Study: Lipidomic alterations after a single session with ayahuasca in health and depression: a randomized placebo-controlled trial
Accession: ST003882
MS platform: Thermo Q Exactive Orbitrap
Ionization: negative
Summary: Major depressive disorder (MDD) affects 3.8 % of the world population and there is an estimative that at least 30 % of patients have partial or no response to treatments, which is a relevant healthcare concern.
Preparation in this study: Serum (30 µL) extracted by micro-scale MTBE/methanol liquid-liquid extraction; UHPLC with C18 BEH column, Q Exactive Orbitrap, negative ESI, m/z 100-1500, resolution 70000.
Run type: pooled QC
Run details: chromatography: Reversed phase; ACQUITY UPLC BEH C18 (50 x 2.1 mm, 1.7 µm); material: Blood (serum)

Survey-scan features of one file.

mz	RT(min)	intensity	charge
406.936	7.28	6.7e4	-
325.311	7.28	6.4e4	-
225.113	7.29	1.2e5	-
127.076	7.30	7.1e4	-
352.949	7.30	7.0e4	-
543.229	7.30	6.9e4	-
216.989	7.32	1.4e5	-
371.171	7.32	6.8e4	-
117.056	7.33	7.6e4	-
287.044	7.33	6.9e4	-
389.182	7.34	6.5e4	-
301.129	7.35	7.0e4	-
391.316	7.35	6.7e4	-
184.098	7.35	6.6e4	-
313.129	7.37	7.4e4	-
256.958	7.37	6.6e4	-
204.026	7.38	7.9e4	-
257.240	7.38	7.5e4	-
274.962	7.38	7.3e4	-
276.931	7.39	9.8e4	-
230.028	7.39	6.7e4	-
431.229	7.40	8.0e4	-
418.913	7.42	9.8e4	-
375.203	7.42	6.7e4	-
381.033	7.43	6.6e4	-
271.192	7.43	6.5e4	-
140.986	7.44	9.4e4	-
229.045	7.44	8.4e4	-
512.839	7.44	7.1e4	-
134.865	7.45	1.6e5	-
173.045	7.45	8.6e4	-
357.192	7.45	8.4e4	-
369.301	7.45	8.1e4	-
534.820	7.45	7.4e4	-
154.944	7.45	7.2e4	-
213.114	7.45	6.8e4	-
435.861	7.45	6.7e4	-
591.280	7.46	4.2e5	1
353.014	7.46	4.2e5	-
380.033	7.46	3.6e5	-
471.281	7.46	3.4e5	-
513.302	7.46	3.4e5	-
217.014	7.46	2.5e5	-
496.313	7.46	2.4e5	-
355.011	7.46	2.3e5	-
616.325	7.46	1.7e5	-
510.329	7.46	1.1e5	-
231.087	7.46	9.5e4	-
555.302	7.46	8.9e4	-
465.039	7.46	7.0e4	-
259.155	7.48	7.3e4	-
378.985	7.48	7.1e4	-
280.974	7.49	2.4e5	-
420.297	7.49	2.3e5	1
252.979	7.49	1.8e5	-
417.094	7.49	1.1e5	-
522.239	7.49	8.9e4	-
407.265	7.49	8.7e4	-
400.307	7.49	8.6e4	-
255.961	7.49	8.5e4	-
153.092	7.49	7.9e4	-
116.080	7.49	7.5e4	-
104.332	7.49	7.1e4	-
129.019	7.50	1.0e5	-
171.066	7.50	7.1e4	-
211.931	7.50	6.6e4	-
140.972	7.51	1.3e5	-
216.989	7.51	1.0e5	-
301.129	7.51	1.0e5	-
136.863	7.51	9.9e4	-
145.087	7.51	9.3e4	-
539.345	7.51	8.3e4	-
125.900	7.51	8.1e4	-
161.046	7.51	7.8e4	-
227.092	7.51	7.8e4	-
316.925	7.53	9.6e4	-
255.124	7.53	8.7e4	-
127.997	7.53	7.2e4	-
407.283	7.53	7.1e4	-
149.009	7.53	7.0e4	-
125.900	7.54	1.0e5	-
353.929	7.54	8.0e4	-
217.108	7.54	7.8e4	-
364.928	7.54	7.2e4	-
336.952	7.54	6.7e4	-
171.020	7.55	1.1e5	-
209.004	7.55	9.7e4	-
111.020	7.55	8.3e4	-
139.007	7.56	7.3e4	-
469.311	7.56	7.2e4	-
217.090	7.58	9.4e4	-
532.981	7.58	6.8e4	-
176.981	7.58	6.7e4	-
282.252	7.59	8.8e4	-
407.265	7.59	8.0e4	-
293.946	7.59	7.9e4	-
249.150	7.59	7.5e4	-
294.179	7.59	7.3e4	-
372.866	7.60	8.5e4	-
215.165	7.60	7.1e4	-
167.071	7.61	8.6e4	-
394.981	7.61	8.5e4	-
221.999	7.61	8.0e4	-
257.176	7.61	6.8e4	-
459.261	7.61	6.7e4	-
331.176	7.63	6.9e4	-
146.960	7.64	1.1e5	-
188.972	7.64	6.8e4	-
286.951	7.64	6.4e4	-
230.028	7.65	7.4e4	-
251.148	7.65	7.4e4	-
442.866	7.65	6.9e4	-
146.972	7.66	1.2e5	-
125.043	7.69	7.8e4	-
253.145	7.69	7.3e4	-
116.080	7.69	7.2e4	-
141.012	7.70	1.6e5	-
490.873	7.70	8.8e4	-
111.020	7.70	7.8e4	-
259.155	7.70	6.5e4	-
146.971	7.71	9.1e4	-
289.130	7.71	7.4e4	-
153.092	7.71	6.5e4	-
687.572	7.74	8.3e4	-
336.894	7.74	7.6e4	-
218.963	7.74	7.0e4	-
233.979	7.74	6.9e4	-
332.884	7.74	6.5e4	-
375.894	7.75	1.2e5	-
184.098	7.75	6.9e4	-
129.019	7.76	8.8e4	-
140.974	7.76	8.8e4	-
343.176	7.76	8.6e4	-
226.145	7.76	8.1e4	-
334.993	7.76	7.9e4	-
487.290	7.76	7.5e4	-
216.920	7.76	7.1e4	-
375.166	7.77	9.2e4	-
389.076	7.77	7.8e4	-
146.960	7.79	9.4e4	-
139.023	7.79	6.7e4	-
194.940	7.79	6.7e4	-
172.106	7.79	6.6e4	-
154.944	7.79	6.4e4	-
371.868	7.80	1.1e5	-
186.114	7.80	9.8e4	-
316.925	7.80	8.7e4	-
361.187	7.80	8.2e4	-
298.156	7.81	7.7e4	-
259.155	7.82	9.0e4	-
470.261	7.82	8.4e4	-
569.222	7.83	1.1e5	-
339.327	7.83	7.1e4	-
356.977	7.85	7.7e4	-
542.321	7.85	7.5e4	-
234.929	7.85	7.0e4	-
127.997	7.85	7.0e4	-
375.203	7.86	8.1e4	-
155.108	7.86	8.1e4	-
434.932	7.86	7.9e4	-
381.033	7.86	7.3e4	-
461.240	7.86	7.2e4	-
136.863	7.86	6.9e4	-
371.170	7.86	6.6e4	-
169.017	7.87	9.6e4	-
313.239	7.87	9.1e4	-
203.983	7.87	6.7e4	-
246.994	7.88	1.1e5	-
259.119	7.88	9.7e4	-
299.186	7.88	8.3e4	-
301.129	7.88	7.2e4	-
213.113	7.88	6.8e4	-
123.056	7.88	6.7e4	-
521.277	7.90	9.5e4	-
182.989	7.90	7.6e4	-
597.255	7.90	6.5e4	-
255.961	7.91	1.0e5	-
459.260	7.91	8.6e4	-
359.208	7.91	8.1e4	-
171.066	7.91	7.9e4	-
581.365	7.91	7.7e4	-
445.243	7.91	6.6e4	-
217.014	7.92	1.8e5	-
484.264	7.92	8.7e4	-
178.124	7.92	8.2e4	-
131.061	7.92	7.8e4	-
435.860	7.92	7.1e4	-
345.229	7.92	6.8e4	-
294.179	7.92	6.7e4	-
457.245	7.92	6.7e4	-
137.028	7.93	3.7e5	-
624.236	7.93	1.7e5	-
141.061	7.93	1.3e5	-
333.155	7.93	1.0e5	-
192.139	7.93	8.8e4	-
285.207	7.93	8.7e4	-
572.805	7.93	8.7e4	-
411.348	7.93	7.5e4	-
474.853	7.95	1.3e5	-
287.045	7.95	9.2e4	-
165.041	7.95	8.5e4	-
331.176	7.95	7.6e4	-
475.254	7.95	7.2e4	-
314.873	7.95	7.1e4	-
377.004	7.95	6.6e4	-
580.363	7.96	1.8e5	-
403.197	7.96	8.2e4	-
245.103	7.96	8.0e4	-
209.004	7.96	6.8e4	-
413.220	7.97	7.1e4	-
465.033	7.98	1.2e5	-
280.236	7.98	1.1e5	-
217.108	7.98	9.6e4	-
433.209	7.98	8.8e4	-
415.198	7.98	8.5e4	-
183.005	7.98	7.9e4	-
300.263	8.00	1.7e5	-
512.838	8.00	8.5e4	-
323.221	8.00	7.2e4	-
327.254	8.01	1.1e5	-
229.045	8.01	9.5e4	-
149.009	8.01	9.4e4	-
116.080	8.01	6.9e4	-
467.286	8.02	2.1e5	-
846.615	8.02	1.1e5	-
487.209	8.02	9.6e4	-
357.192	8.02	9.5e4	-
568.226	8.02	9.2e4	-
139.023	8.02	9.1e4	-
403.234	8.02	7.5e4	-
231.087	8.02	6.5e4	-
141.023	8.03	2.6e5	-
597.218	8.03	2.1e5	1
685.601	8.03	1.4e5	-
466.433	8.03	9.0e4	-
229.108	8.03	8.1e4	-
618.324	8.03	8.1e4	-
227.092	8.03	7.3e4	-
275.026	8.04	1.1e5	-
393.171	8.04	8.3e4	-
249.150	8.04	8.2e4	-
622.209	8.04	7.4e4	-
548.258	8.06	2.8e5	-
480.325	8.06	1.0e5	-
285.207	8.06	8.3e4	-
494.827	8.06	7.9e4	-
116.453	8.06	6.4e4	-
141.011	8.07	2.4e5	-
248.080	8.07	1.9e5	-
149.061	8.07	9.7e4	-
599.216	8.07	9.2e4	-
117.056	8.07	6.8e4	-
141.062	8.08	1.2e5	-
397.332	8.08	9.9e4	-
452.073	8.08	8.7e4	-
313.238	8.08	8.3e4	-
763.588	8.09	2.2e5	-
217.014	8.09	1.9e5	-
243.160	8.09	1.2e5	-
854.592	8.09	9.3e4	-
407.187	8.09	9.0e4	-
465.371	8.09	8.3e4	-
315.181	8.11	1.1e5	-
597.255	8.11	1.1e5	-
343.176	8.11	1.0e5	-
289.909	8.11	7.4e4	-
778.587	8.12	3.6e5	-
567.224	8.12	3.1e5	-
775.614	8.12	2.8e5	-
660.553	8.12	1.6e5	-
449.099	8.12	1.3e5	-
485.214	8.12	1.0e5	-
389.182	8.12	1.0e5	-
440.250	8.12	9.7e4	-
241.181	8.12	7.8e4	-
195.086	8.12	7.7e4	-
466.265	8.13	1.7e5	-
125.043	8.13	9.3e4	-
544.230	8.13	8.1e4	-
512.837	8.13	7.9e4	-
399.238	8.13	7.7e4	-
621.262	8.14	1.4e5	-
661.550	8.14	1.2e5	-
345.156	8.14	1.0e5	-
448.292	8.14	9.6e4	-
140.972	8.16	1.3e5	-
517.301	8.16	1.2e5	-
229.144	8.16	1.2e5	-
168.030	8.16	1.1e5	-
112.982	8.16	9.5e4	-
228.205	8.17	2.2e5	-
466.433	8.17	1.5e5	-
241.145	8.17	1.4e5	-
209.004	8.17	1.3e5	-
434.933	8.17	1.2e5	-
259.155	8.17	1.0e5	-
495.442	8.17	1.0e5	-
225.113	8.17	8.4e4	-
246.994	8.17	8.2e4	-
394.981	8.17	7.8e4	-
842.592	8.18	3.6e5	-
301.078	8.18	1.2e5	-
229.108	8.18	8.7e4	-
100.934	8.18	7.8e4	-
431.030	8.19	9.9e4	-
224.023	8.20	1.1e5	-
375.894	8.20	1.1e5	-
116.080	8.20	9.8e4	-
249.150	8.20	9.1e4	-
376.296	8.20	8.1e4	-
239.129	8.22	1.5e5	-
371.208	8.22	1.2e5	-
549.294	8.22	1.0e5	-
357.192	8.22	9.5e4	-
843.591	8.23	3.1e5	-
857.519	8.23	2.8e5	1
487.210	8.23	1.5e5	-
257.103	8.23	1.2e5	-
303.145	8.23	1.0e5	-
116.453	8.23	9.8e4	-
264.946	8.23	9.0e4	-
681.578	8.24	1.9e5	-
671.295	8.24	1.6e5	-
687.540	8.24	1.6e5	-
855.592	8.24	1.6e5	-
173.118	8.24	1.5e5	-
446.260	8.24	1.5e5	-
625.236	8.24	1.4e5	-
817.579	8.24	1.2e5	-
675.291	8.24	1.1e5	-
333.155	8.24	1.0e5	-
345.229	8.24	9.8e4	-
833.519	8.25	2.7e5	-
595.278	8.25	1.7e5	-
304.964	8.25	1.4e5	-
377.004	8.25	1.2e5	-
283.192	8.25	1.0e5	-
868.609	8.25	8.7e4	-
201.077	8.27	1.3e5	-
375.203	8.27	1.2e5	-
471.262	8.27	1.0e5	-
466.337	8.28	2.1e5	-
127.040	8.28	1.4e5	-
112.002	8.28	1.4e5	-
485.307	8.28	1.3e5	-
227.129	8.28	1.3e5	-
141.011	8.29	2.9e5	-
282.252	8.29	1.8e5	-
280.236	8.29	1.8e5	-
532.287	8.29	1.5e5	-
302.999	8.29	1.4e5	-
341.196	8.29	1.1e5	-
301.011	8.29	1.0e5	-
252.979	8.29	9.4e4	-
171.066	8.29	9.4e4	-
465.244	8.30	1.8e5	-
329.161	8.30	1.7e5	-
331.140	8.30	1.7e5	-
846.617	8.30	1.6e5	-
431.228	8.30	1.5e5	-
465.581	8.31	3.4e5	-
217.014	8.31	2.4e5	-
259.155	8.31	1.6e5	-
393.171	8.31	1.2e5	-
389.183	8.31	1.1e5	-
378.059	8.31	1.1e5	-
294.179	8.31	8.1e4	-
221.999	8.31	7.9e4	-
287.911	8.33	1.4e5	-
174.993	8.33	9.9e4	-
465.043	8.34	3.6e5	1
816.576	8.34	2.7e5	-
298.156	8.34	1.7e5	-
327.254	8.34	1.5e5	-
298.247	8.34	1.3e5	-
509.334	8.34	1.0e5	-
278.001	8.34	9.5e4	-
186.114	8.34	8.7e4	-
216.993	8.35	2.8e5	-
271.119	8.35	1.4e5	-
675.542	8.35	1.2e5	-
403.196	8.35	1.1e5	-
478.325	8.35	1.1e5	-
317.197	8.35	9.8e4	-
200.174	8.36	1.5e5	-
159.103	8.36	1.5e5	-
224.023	8.36	1.4e5	-
543.320	8.36	1.3e5	-
433.316	8.36	1.2e5	-
217.108	8.36	1.2e5	-
131.071	8.36	1.1e5	-
149.061	8.36	8.9e4	-
141.054	8.36	8.2e4	-
438.278	8.38	1.7e5	-
173.045	8.38	1.2e5	-
495.442	8.38	1.2e5	-
217.014	8.39	2.5e5	-
776.616	8.39	2.2e5	-
282.252	8.39	2.0e5	-
203.991	8.39	2.0e5	-
